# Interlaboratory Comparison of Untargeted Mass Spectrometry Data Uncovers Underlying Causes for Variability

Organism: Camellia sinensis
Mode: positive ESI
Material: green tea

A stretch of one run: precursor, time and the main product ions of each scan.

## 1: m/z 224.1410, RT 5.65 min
93.070=29% 100.113=29% 101.951=19% 119.050=4% 121.065=28% 142.978=5% 143.122=4% 165.055=100% 166.060=8%

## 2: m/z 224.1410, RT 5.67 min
58.065=4% 60.081=4% 79.055=10% 93.070=23% 100.113=17% 101.950=18% 121.065=24% 122.070=4% 143.118=8% 165.055=100% 166.060=6% 182.959=4%

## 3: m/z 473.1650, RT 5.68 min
149.024=8% 193.050=6% 341.065=20% 385.091=42% 386.094=10% 429.117=100% 430.123=28% 431.126=5%

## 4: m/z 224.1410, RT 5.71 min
79.054=8% 93.071=34% 100.112=17% 101.950=19% 121.066=23% 165.055=100% 166.058=13%

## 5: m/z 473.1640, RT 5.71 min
123.108=10% 139.042=13% 149.021=50% 161.097=11% 223.166=13% 255.057=11% 257.986=11% 259.203=14% 277.212=10% 287.839=18% 303.230=12% 319.229=21% 339.206=11% 341.060=27% 342.076=13% 345.135=15% 385.092=75% 427.356=24% 429.119=100% 429.192=19% 430.115=16% 435.231=13% 437.309=20% 437.340=16% 445.371=29% 455.317=62% 455.358=47% 456.337=31%

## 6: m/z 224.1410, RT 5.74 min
79.055=6% 91.054=4% 93.070=33% 100.112=11% 101.950=23% 119.049=6% 121.066=29% 165.055=100% 166.059=13%

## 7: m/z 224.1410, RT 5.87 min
60.082=4% 79.055=6% 93.071=33% 100.113=8% 101.951=16% 121.065=27% 165.055=100% 166.058=11% 182.962=5%

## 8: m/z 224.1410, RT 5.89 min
79.054=9% 93.070=27% 100.112=9% 101.951=15% 119.048=6% 121.066=29% 165.056=100% 166.059=12%

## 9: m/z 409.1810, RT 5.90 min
67.053=26% 88.021=25% 129.053=100% 163.151=50% 183.069=45% 185.123=36% 189.129=34% 197.100=53% 213.113=27% 227.145=32% 267.119=28% 271.934=25% 275.117=51% 289.117=33% 328.169=32% 330.182=29% 331.105=27% 349.123=49% 349.278=37% 391.214=34%

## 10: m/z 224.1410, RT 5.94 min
79.054=5% 93.071=28% 100.113=9% 101.951=18% 119.050=4% 121.066=30% 142.978=5% 165.055=100% 166.060=10%

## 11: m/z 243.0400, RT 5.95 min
72.045=100% 76.021=12% 88.022=8% 133.054=16% 136.021=6% 149.029=21% 153.979=64% 154.986=14% 155.972=6% 162.079=38% 163.084=9% 164.040=33% 178.056=13% 179.064=81% 180.065=8% 194.052=7% 195.059=41% 197.967=11% 225.014=5%

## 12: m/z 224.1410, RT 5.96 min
79.054=4% 93.070=29% 100.113=6% 101.950=27% 119.048=6% 121.065=29% 142.976=4% 165.055=100% 166.058=8%

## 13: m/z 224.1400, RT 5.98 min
93.071=39% 100.112=6% 101.950=26% 119.049=7% 121.064=36% 142.972=5% 165.055=100% 165.978=6% 166.058=12%

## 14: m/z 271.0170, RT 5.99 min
72.045=100% 73.048=5% 165.978=7% 225.945=15%

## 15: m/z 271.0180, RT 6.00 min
72.045=100% 165.978=7% 225.945=15%

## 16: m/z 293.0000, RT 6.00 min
79.053=31% 99.082=28% 119.051=75% 135.121=34% 157.101=100% 158.098=34% 257.193=30% 275.198=29%

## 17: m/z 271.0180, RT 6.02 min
72.045=100% 165.979=8% 225.945=14%

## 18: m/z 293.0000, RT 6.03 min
95.080=26% 119.049=19% 123.085=17% 129.070=32% 135.029=24% 141.094=19% 142.076=26% 157.104=100% 188.975=25% 221.032=32% 246.226=19% 249.222=18% 251.048=23% 251.062=17% 275.199=45% 277.012=32%

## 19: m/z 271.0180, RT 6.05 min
72.045=100% 165.978=8% 225.944=14%

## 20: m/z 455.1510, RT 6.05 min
83.086=5% 125.105=5% 139.038=13% 153.094=4% 157.102=6% 173.132=6% 187.147=7% 201.163=8% 213.156=5% 217.152=4% 219.174=5% 219.186=5% 220.178=6% 235.167=5% 236.176=4% 301.143=5% 349.292=5% 408.338=23% 413.265=21% 414.275=5% 425.074=37% 425.094=36% 426.084=10% 439.274=7% 440.108=100% 441.106=13% 441.134=9% 442.115=5%

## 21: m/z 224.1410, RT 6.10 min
79.054=8% 83.087=4% 93.070=31% 95.085=5% 100.113=8% 101.950=24% 109.101=5% 119.048=5% 121.066=29% 165.055=100% 166.057=11%

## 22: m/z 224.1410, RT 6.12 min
79.054=9% 93.070=34% 100.112=5% 101.949=21% 119.049=4% 121.065=25% 137.965=5% 165.055=100% 166.056=8%

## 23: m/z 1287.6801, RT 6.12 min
163.061=29% 191.181=9% 279.109=18% 305.084=11% 309.122=18% 321.088=15% 339.094=32% 405.312=13% 417.312=30% 418.318=10% 423.326=16% 435.326=52% 436.329=12% 453.335=52% 454.336=17% 471.341=23% 535.377=55% 536.384=24% 537.389=16% 553.386=100% 554.388=45% 555.400=11% 571.401=29% 572.402=19% 699.441=14% 729.423=15% 747.433=13% 748.444=10%

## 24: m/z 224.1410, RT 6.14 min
79.055=7% 93.071=29% 100.113=7% 101.950=14% 119.050=9% 121.065=28% 165.055=100% 166.057=7%

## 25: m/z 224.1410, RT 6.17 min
79.056=5% 91.052=4% 93.071=36% 100.113=8% 101.950=21% 121.065=20% 137.964=6% 165.055=100% 166.059=10%

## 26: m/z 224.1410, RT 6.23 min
79.055=7% 91.056=6% 93.070=41% 101.951=28% 119.049=5% 121.066=31% 165.055=100% 166.058=10%

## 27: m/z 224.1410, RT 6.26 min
60.081=5% 79.053=10% 93.070=31% 94.072=4% 100.112=5% 101.951=19% 119.048=5% 121.066=21% 165.056=100% 166.057=15%

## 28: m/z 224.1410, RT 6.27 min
58.065=5% 79.054=15% 91.053=6% 93.070=37% 99.971=4% 100.113=8% 101.951=25% 121.065=25% 165.055=100% 166.060=11%

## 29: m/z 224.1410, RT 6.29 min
79.055=6% 93.071=24% 100.113=4% 101.950=24% 121.065=32% 165.055=100% 166.059=8%

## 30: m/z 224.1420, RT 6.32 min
79.054=7% 93.071=31% 100.112=5% 101.950=20% 119.050=4% 121.066=27% 165.055=100% 166.060=7%

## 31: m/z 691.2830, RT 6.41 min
121.062=33% 184.075=100% 185.087=84% 291.260=31% 347.218=30% 365.275=32% 378.788=32% 398.198=32% 437.205=48% 440.227=38% 519.745=32% 531.400=29% 538.254=35% 555.392=33% 566.221=61% 674.343=29% 674.447=38% 676.419=56%

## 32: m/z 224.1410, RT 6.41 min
58.065=4% 79.055=7% 93.070=25% 100.113=7% 101.950=20% 119.049=7% 121.066=27% 165.056=100% 166.058=12%

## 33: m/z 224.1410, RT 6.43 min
58.065=5% 79.055=13% 93.070=33% 100.113=6% 101.950=19% 119.049=4% 121.065=37% 122.068=5% 137.961=4% 165.055=100% 166.059=12%

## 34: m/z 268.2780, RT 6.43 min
61.011=25% 71.087=23% 72.043=100% 81.070=51% 83.086=48% 97.068=21% 105.067=22% 119.047=49% 121.097=30% 133.104=22% 135.034=23% 137.128=24% 143.122=93% 155.031=43% 158.068=50% 158.131=23% 163.118=39% 168.122=44% 173.874=22% 188.065=28% 199.027=40% 224.127=29% 228.233=56% 239.159=37% 240.103=37% 240.236=22% 250.210=25% 251.198=48%

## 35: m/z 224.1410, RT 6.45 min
79.054=10% 93.070=33% 100.111=5% 101.950=22% 121.065=33% 142.976=6% 165.055=100% 166.058=11%

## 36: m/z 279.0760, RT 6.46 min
71.042=11% 81.068=24% 95.088=18% 100.113=16% 109.109=21% 111.120=13% 119.088=22% 121.105=13% 123.120=21% 135.117=15% 136.931=30% 137.131=13% 156.895=83% 159.120=14% 161.046=12% 177.924=20% 195.930=100% 197.900=13% 197.914=17% 197.930=83% 201.042=57% 201.054=46% 215.031=12% 239.231=12% 245.233=12% 253.147=16% 260.307=13% 261.178=15%

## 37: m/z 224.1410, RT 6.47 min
58.065=7% 79.055=7% 93.070=30% 94.074=5% 101.950=21% 121.065=29% 122.072=4% 142.976=5% 165.056=100% 166.058=8%

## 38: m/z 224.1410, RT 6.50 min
58.065=4% 79.054=8% 93.071=35% 100.113=7% 101.950=25% 121.065=31% 142.978=6% 165.055=100% 166.059=15%

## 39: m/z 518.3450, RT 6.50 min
125.098=6% 147.116=6% 163.041=5% 171.102=19% 184.073=100% 185.077=7% 227.128=9% 227.174=6% 241.193=8% 245.139=20% 259.208=19% 260.211=5% 333.241=18% 503.340=14%

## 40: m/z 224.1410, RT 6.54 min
79.055=10% 93.070=31% 100.114=8% 101.951=25% 121.065=30% 142.976=4% 165.055=100% 166.059=11%

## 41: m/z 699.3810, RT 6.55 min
119.049=71% 141.126=41% 163.041=41% 189.095=69% 239.121=69% 315.148=51% 315.196=82% 316.111=46% 332.886=44% 377.058=80% 409.158=46% 415.277=53% 419.186=47% 471.256=50% 483.245=97% 512.113=46% 514.242=50% 520.390=62% 549.210=44% 593.245=41% 597.082=43% 618.958=48% 619.378=56% 624.905=44% 625.282=68% 634.873=100% 673.128=49% 673.160=56%

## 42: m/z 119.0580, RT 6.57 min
56.964=4% 59.073=26% 61.006=5% 70.012=7% 77.039=17% 79.016=5% 80.973=7% 91.055=100% 92.051=4% 92.063=4% 93.070=13% 105.070=7% 109.065=6% 117.058=5%

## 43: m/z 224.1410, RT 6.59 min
58.063=6% 79.055=8% 91.056=5% 93.070=35% 99.967=4% 100.113=8% 101.950=28% 121.064=20% 137.966=6% 138.970=4% 165.055=100% 166.058=14%

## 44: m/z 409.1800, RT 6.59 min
91.042=67% 93.071=55% 109.102=57% 119.084=59% 174.133=100% 201.171=52% 203.074=67% 205.156=60% 231.094=52% 246.134=58% 249.141=66% 273.113=77% 293.136=67% 315.224=75% 319.199=57% 322.206=47% 323.667=64% 327.063=94% 327.133=63% 329.107=55% 342.176=90% 348.728=75% 353.264=90% 367.210=74% 369.166=62% 371.155=84% 375.261=47% 392.387=99%

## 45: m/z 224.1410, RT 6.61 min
79.055=9% 93.070=34% 101.951=23% 121.067=30% 137.966=4% 165.055=100% 166.057=11%

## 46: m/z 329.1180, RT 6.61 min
85.100=13% 98.982=11% 111.083=13% 117.039=10% 129.069=13% 133.084=10% 137.094=18% 149.099=10% 155.878=16% 175.138=9% 221.099=11% 227.052=9% 235.099=10% 235.164=9% 238.246=10% 247.006=12% 250.879=9% 250.956=9% 259.119=11% 268.068=14% 270.164=10% 273.236=13% 289.231=10% 296.071=45% 303.259=11% 311.210=11% 314.079=100% 315.079=14%

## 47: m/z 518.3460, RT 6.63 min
104.108=62% 184.074=100% 185.078=6% 500.313=27%

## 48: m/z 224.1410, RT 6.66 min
58.066=4% 79.053=8% 93.070=32% 100.112=6% 101.950=16% 121.067=25% 165.055=100% 166.058=7%

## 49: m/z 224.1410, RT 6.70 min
58.063=5% 79.054=8% 93.070=39% 100.113=5% 101.950=24% 119.050=4% 121.066=32% 142.976=4% 165.055=100% 166.059=8%

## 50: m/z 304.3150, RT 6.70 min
91.054=76% 92.062=6% 136.929=5% 139.031=7% 139.042=11% 181.050=7% 184.886=5% 212.237=100% 213.239=29% 214.249=6% 289.156=6%

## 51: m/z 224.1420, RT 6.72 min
79.055=6% 93.069=38% 94.073=5% 100.113=6% 101.950=20% 121.065=35% 142.978=4% 165.055=100% 166.060=13%
